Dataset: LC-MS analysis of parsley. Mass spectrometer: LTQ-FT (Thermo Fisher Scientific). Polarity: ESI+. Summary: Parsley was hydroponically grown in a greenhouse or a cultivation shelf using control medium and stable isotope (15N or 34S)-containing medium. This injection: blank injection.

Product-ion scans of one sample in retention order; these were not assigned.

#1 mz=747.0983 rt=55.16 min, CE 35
above 40% of base peak	649.173 255.192 745.104 728.433 700.598 464.419 445.097 383.313

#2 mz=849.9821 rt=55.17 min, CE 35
above 40% of base peak	823.770 831.737 836.599 325.068 813.877 806.726
10-40%	812.009

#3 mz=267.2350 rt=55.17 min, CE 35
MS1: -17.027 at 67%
above 40% of base peak	249.088
10-40%	209.144 123.056 193.091 234.926 169.114 250.115 250.932 230.977
below 10%	179.100 97.133 221.137 225.093 210.956 151.160 94.963 225.929 108.974

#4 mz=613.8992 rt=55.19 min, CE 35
above 40% of base peak	325.350 596.361 572.762 555.405 595.122 337.033 453.132 189.838 535.902 525.406
10-40%	424.956 553.327 539.101 412.223 422.800 431.121 504.350 451.706

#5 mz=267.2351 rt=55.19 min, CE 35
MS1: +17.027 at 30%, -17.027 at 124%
above 40% of base peak	249.098
10-40%	209.109 123.110 169.096 250.095 231.212 210.906 251.074 97.066
below 10%	235.002 151.014 137.132 225.262 95.005 239.172 183.144 225.998 109.056

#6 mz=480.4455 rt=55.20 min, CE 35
above 40% of base peak	462.465 463.433
10-40%	331.259 423.083 417.038 434.243 335.155 291.236 448.977 155.033 334.254 454.868 457.508 361.905 314.232 254.214 366.200 307.284

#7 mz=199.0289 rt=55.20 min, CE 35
above 40% of base peak	82.897 96.863 121.069 106.964 111.063 94.950 80.971 68.954 181.055 157.903
10-40%	100.004 128.054 92.992 114.082 180.211 125.051 163.006 78.873

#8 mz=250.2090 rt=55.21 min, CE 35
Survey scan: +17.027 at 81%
above 40% of base peak	174.094 232.133 173.152
10-40%	233.036 208.891 115.998 204.114 114.905
below 10%	240.995 190.983 207.184 117.888 176.095 95.886 159.002 121.054 194.121 189.861

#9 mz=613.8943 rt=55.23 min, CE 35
above 40% of base peak	595.470 395.195 572.584 329.410 592.676
10-40%	555.197 567.276 369.137 516.202 357.344 553.327 594.646 585.824 577.272 292.935 525.384 206.908

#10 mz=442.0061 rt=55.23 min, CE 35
above 40% of base peak	424.158 423.242
10-40%	381.393 323.256 425.069 311.288 337.364 368.956 349.113 401.033 285.321 309.282 345.326 368.092 380.389 267.018 283.065 176.995

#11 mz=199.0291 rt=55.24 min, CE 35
above 40% of base peak	82.982 96.939 157.866 80.944 106.992 69.002 93.011 181.119 120.987
10-40%	95.001 99.949 163.074 135.125 125.081 128.039 114.067 72.020 85.990

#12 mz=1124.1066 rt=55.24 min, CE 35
above 40% of base peak	872.250 1075.816
10-40%	1079.825

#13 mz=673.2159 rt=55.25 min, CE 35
above 40% of base peak	655.249 543.892
10-40%	636.509 656.219 628.703 540.288 629.706 486.920 401.714 625.340 322.899

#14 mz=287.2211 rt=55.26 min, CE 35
above 40% of base peak	269.157 175.026
10-40%	255.282 224.936
below 10%	213.028 231.061 110.954 215.191 163.083 176.123 176.965 259.006 109.065 186.839 223.095 184.840 125.141 241.027

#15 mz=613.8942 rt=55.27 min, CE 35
above 40% of base peak	510.048 355.145 596.410 442.032 585.830
10-40%	539.525 292.259 577.437 595.404 571.188 467.313 553.404 481.143 454.030

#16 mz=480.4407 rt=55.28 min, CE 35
above 40% of base peak	463.304 461.759
10-40%	422.845 445.438 199.229 238.230 342.942 398.936 222.202 405.146 449.937 448.404 395.459 310.357 297.050 416.482 413.267 436.390

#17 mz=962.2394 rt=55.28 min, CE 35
above 40% of base peak	710.467
10-40%	872.608 902.141 945.435

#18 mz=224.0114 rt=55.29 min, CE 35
above 40% of base peak	182.955 206.997
10-40%	208.122
below 10%	153.050 209.989 200.880 152.011

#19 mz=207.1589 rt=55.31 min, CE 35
above 40% of base peak	151.012 132.958
10-40%	145.015 88.988
below 10%	188.983

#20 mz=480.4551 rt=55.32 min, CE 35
above 40% of base peak	462.263
10-40%	463.207 379.294 422.899 375.209 437.225 293.036 444.832
below 10%	168.144 406.045 336.107 377.783 278.156 371.013 239.014 333.144 417.967 172.152

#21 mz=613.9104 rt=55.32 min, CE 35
above 40% of base peak	358.047 596.885 514.090 454.219 595.614 425.515
10-40%	519.253 522.398 543.265 554.355 422.395 532.315 337.349 179.128 483.087 353.418 579.161

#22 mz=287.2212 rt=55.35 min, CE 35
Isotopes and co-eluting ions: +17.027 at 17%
above 40% of base peak	269.176
10-40%	174.980 225.019 229.202 173.157 246.074 241.014
below 10%	138.987 157.149 110.859 251.255 231.116 270.124 160.879 183.045 120.998 241.999 230.067

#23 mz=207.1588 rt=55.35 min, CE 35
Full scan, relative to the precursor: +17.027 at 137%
above 40% of base peak	151.037 133.035
10-40%	145.015 88.995
below 10%	189.114 186.117

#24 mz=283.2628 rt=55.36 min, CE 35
above 40% of base peak	265.166
10-40%	247.185 135.047 94.936 109.039
below 10%	224.969 163.076 177.131 122.998 121.078 155.035 237.081 124.932 241.243 209.179 267.108 151.107 165.104

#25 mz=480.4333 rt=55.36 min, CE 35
above 40% of base peak	462.480 405.214
10-40%	169.011 463.265 444.766 434.287 404.174 286.983 327.064 381.174 438.827 421.953 367.063 423.485 253.315 451.117 407.059 452.310

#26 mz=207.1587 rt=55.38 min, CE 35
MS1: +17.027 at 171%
above 40% of base peak	150.978 133.055
10-40%	144.975 88.954
below 10%	189.187 106.887

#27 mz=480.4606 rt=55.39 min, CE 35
above 40% of base peak	462.240
10-40%	423.424 463.204 438.998 420.246 419.047 434.698 221.781 345.231
below 10%	435.399 393.110 308.320 421.450 337.318 455.009 349.161 291.134 433.930

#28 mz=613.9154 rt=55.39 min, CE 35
above 40% of base peak	583.387 595.035 552.971
10-40%	399.246 412.387 526.055 358.331 359.143 469.251 381.304 492.575

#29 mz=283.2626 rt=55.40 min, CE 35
above 40% of base peak	265.164 247.262
10-40%	94.968 135.088 149.126
below 10%	108.970 163.008 136.945 241.178 123.062 267.028 238.941 253.282 225.097 120.971 237.068 92.945 181.091

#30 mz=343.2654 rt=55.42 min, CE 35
above 40% of base peak	325.215

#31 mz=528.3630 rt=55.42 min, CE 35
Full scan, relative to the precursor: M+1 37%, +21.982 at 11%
above 40% of base peak	341.233
below 10%	486.952 517.074

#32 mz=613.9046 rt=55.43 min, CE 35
above 40% of base peak	595.525 347.724 555.201 554.400 399.151
10-40%	511.443 358.164 370.868 569.261 263.276 515.362 268.208 357.070 337.102 576.243 525.504 559.472 287.198

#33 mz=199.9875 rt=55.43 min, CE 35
above 40% of base peak	158.941
10-40%	183.094
below 10%	182.136 181.131 97.059

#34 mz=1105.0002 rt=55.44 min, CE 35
above 40% of base peak	1066.577

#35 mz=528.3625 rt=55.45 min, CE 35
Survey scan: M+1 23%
above 40% of base peak	341.242

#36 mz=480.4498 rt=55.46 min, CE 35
above 40% of base peak	462.224 463.315
10-40%	436.300 445.263 235.834 199.108 337.324 439.162 421.388
below 10%	367.329 200.770 186.794 417.469 398.662 451.420 167.182 269.329 393.290

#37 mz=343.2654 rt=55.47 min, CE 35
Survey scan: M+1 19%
above 40% of base peak	325.233
below 10%	255.036 301.846

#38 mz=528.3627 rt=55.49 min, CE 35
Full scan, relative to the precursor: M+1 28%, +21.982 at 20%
above 40% of base peak	341.205
below 10%	323.282 482.096

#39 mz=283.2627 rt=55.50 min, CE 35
above 40% of base peak	265.135 247.272
10-40%	95.030 135.019 108.999 165.133 123.059
below 10%	274.775 121.140 137.035 151.118 225.024 223.200 163.095 191.134 195.068 267.177 138.961

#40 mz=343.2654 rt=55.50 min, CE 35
above 40% of base peak	325.229
below 10%	307.331

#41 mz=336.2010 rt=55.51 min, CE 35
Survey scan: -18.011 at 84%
above 40% of base peak	318.169 318.997 251.126
10-40%	123.110 168.961 100.957 260.252 223.133 291.277 295.011 139.020 124.919
below 10%	181.208 249.253 153.152 259.268 230.930 229.012

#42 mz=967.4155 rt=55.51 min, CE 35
above 40% of base peak	948.743

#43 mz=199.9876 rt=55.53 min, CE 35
above 40% of base peak	158.859
below 10%	183.089 182.058 83.036 98.039 84.000 97.036

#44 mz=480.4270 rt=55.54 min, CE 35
above 40% of base peak	462.533 463.273 393.159 421.036 435.989 439.212
10-40%	392.342 443.111 438.328 207.131 417.311 434.386 323.348 395.463 309.300 404.090 440.818 275.217

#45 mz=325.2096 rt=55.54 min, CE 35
above 40% of base peak	269.147 267.999
10-40%	307.213

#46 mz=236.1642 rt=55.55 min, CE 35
above 40% of base peak	165.993
below 10%	151.096 221.150

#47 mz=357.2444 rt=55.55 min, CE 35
above 40% of base peak	339.177
below 10%	170.055 225.126 187.120 321.332 169.012 311.235

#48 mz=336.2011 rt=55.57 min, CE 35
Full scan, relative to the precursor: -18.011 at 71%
above 40% of base peak	318.345
10-40%	319.156 300.039 260.838 251.067 169.062 123.031 301.276 99.021
below 10%	289.699 127.086 140.973 101.072 194.857 115.093 219.224 287.086 303.862

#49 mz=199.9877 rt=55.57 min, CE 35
above 40% of base peak	158.919
10-40%	183.004
below 10%	182.039 83.002 181.059

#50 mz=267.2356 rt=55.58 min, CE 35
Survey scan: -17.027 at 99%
above 40% of base peak	249.076 209.001
10-40%	123.046 169.066 250.066 95.002 109.072 231.261
below 10%	185.105 179.133 238.987 221.140 97.124 251.150 210.935 188.930 164.901 138.852

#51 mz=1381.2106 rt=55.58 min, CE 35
above 40% of base peak	1127.357

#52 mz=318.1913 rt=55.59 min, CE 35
above 40% of base peak	300.234 301.141 282.723
10-40%	255.058 277.101 251.212
below 10%	297.721 276.347 286.818 241.210 183.144 262.210 265.214 257.210 169.147 273.041 140.954 155.074

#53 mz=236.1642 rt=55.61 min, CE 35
above 40% of base peak	166.039
below 10%	151.037 221.181 180.151

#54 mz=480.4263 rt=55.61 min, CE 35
above 40% of base peak	462.841 291.101 140.858
10-40%	444.983 233.130 444.066 285.169 295.068 197.841 298.086 456.795 355.301 334.074 423.245 404.850 236.232 246.917 375.013

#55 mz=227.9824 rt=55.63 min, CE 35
above 40% of base peak	186.884 210.137
10-40%	209.076 193.150 211.151
below 10%	169.147 175.181 192.112 120.965 191.053 109.106 94.981

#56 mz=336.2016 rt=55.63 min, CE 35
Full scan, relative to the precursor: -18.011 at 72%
above 40% of base peak	318.211 319.069
10-40%	300.899 122.931 169.026 260.254 289.797 250.989 287.031
below 10%	131.002 317.044 110.857 299.847 272.935 156.926 190.022 202.933 142.812

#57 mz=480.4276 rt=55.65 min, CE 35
above 40% of base peak	462.207
10-40%	444.192 463.297 438.789 445.087 420.795 350.322 248.939 434.518 220.963 422.980 247.290 321.315 192.926
below 10%	420.157 170.108 379.204 407.236

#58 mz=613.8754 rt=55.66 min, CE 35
above 40% of base peak	595.171 358.787 596.428 383.312 401.058 581.326 223.219
10-40%	341.311 475.368 523.108 576.362 411.288 434.382 324.287 521.814 441.334 468.036 267.065

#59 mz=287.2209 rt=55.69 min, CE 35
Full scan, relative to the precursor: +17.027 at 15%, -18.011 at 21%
above 40% of base peak	269.222
10-40%	175.037 125.034 229.123 213.172
below 10%	245.080 255.111 225.084 256.261 231.236 222.863 188.972 270.286 199.122 241.047 110.980 165.109 129.062

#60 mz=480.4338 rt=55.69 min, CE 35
above 40% of base peak	462.352
10-40%	463.172 420.234 423.321 444.943 394.297 438.788 436.281 399.235 461.304 253.059 375.253 421.262 417.055 399.907
below 10%	183.083 433.990 404.012

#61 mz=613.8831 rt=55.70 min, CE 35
above 40% of base peak	337.018 596.379 585.582 578.494 341.314 495.373 526.287 605.758 267.284 355.229 523.363 567.944 502.682 294.882 555.209 465.351 236.954
10-40%	525.051

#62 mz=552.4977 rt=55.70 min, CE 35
above 40% of base peak	534.111 365.450 535.440
10-40%	414.957 409.435 507.025 406.904 475.412 237.920 498.931 454.302 505.930 430.878 525.620 347.930 282.164 476.572
below 10%	337.277

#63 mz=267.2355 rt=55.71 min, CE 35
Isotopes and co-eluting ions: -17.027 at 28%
above 40% of base peak	249.148 209.007
10-40%	250.164 169.010 137.106 234.765 211.060 231.216 193.041 179.223 123.016 149.061
below 10%	221.092 109.083 239.117 97.052 121.077 225.830

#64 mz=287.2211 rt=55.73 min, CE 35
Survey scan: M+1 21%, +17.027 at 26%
above 40% of base peak	269.163
10-40%	174.948 255.213
below 10%	229.268 139.050 225.111 163.191 199.235 231.054 245.925 187.144 251.093 213.130 233.265 222.984 98.985 197.096 217.205

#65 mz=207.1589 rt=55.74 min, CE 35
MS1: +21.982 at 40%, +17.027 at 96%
above 40% of base peak	151.055 133.037
10-40%	144.991 88.983
below 10%	189.058 191.094

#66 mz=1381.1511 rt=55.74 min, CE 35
above 40% of base peak	1363.665

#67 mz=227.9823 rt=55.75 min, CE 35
above 40% of base peak	186.868 210.071
10-40%	211.214 209.171
below 10%	193.046 170.015 175.007 121.083 169.098 208.057

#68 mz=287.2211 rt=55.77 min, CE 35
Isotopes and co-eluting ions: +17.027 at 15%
above 40% of base peak	269.232
10-40%	241.056 174.931 225.008 245.831 188.915 256.161 251.124
below 10%	199.242 213.205 124.924 255.170 169.039 223.164 185.177 227.113 177.026 273.343

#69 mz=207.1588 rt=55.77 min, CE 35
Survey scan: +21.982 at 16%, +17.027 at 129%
above 40% of base peak	150.986 132.969
10-40%	145.032 88.973
below 10%	189.118 166.073

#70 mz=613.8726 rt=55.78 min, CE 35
above 40% of base peak	604.240 384.023 568.342 595.424 553.336 524.473 427.213 467.435 596.295 577.306 521.019 411.441 554.090 387.315 594.239 453.038
10-40%	473.177 455.198

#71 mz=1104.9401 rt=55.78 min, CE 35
above 40% of base peak	1044.435

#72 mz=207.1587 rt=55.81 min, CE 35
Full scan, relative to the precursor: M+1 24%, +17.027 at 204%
above 40% of base peak	151.077 132.954
10-40%	145.077 88.937
below 10%	189.122 165.064

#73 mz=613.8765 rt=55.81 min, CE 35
above 40% of base peak	596.341 572.822 493.355 355.949 552.458 484.464
10-40%	513.944 549.904 413.257 308.964 381.157 439.435 533.150 494.267 357.683 525.547 270.045 511.384

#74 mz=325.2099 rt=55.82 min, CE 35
above 40% of base peak	269.200
10-40%	268.148
below 10%	307.213
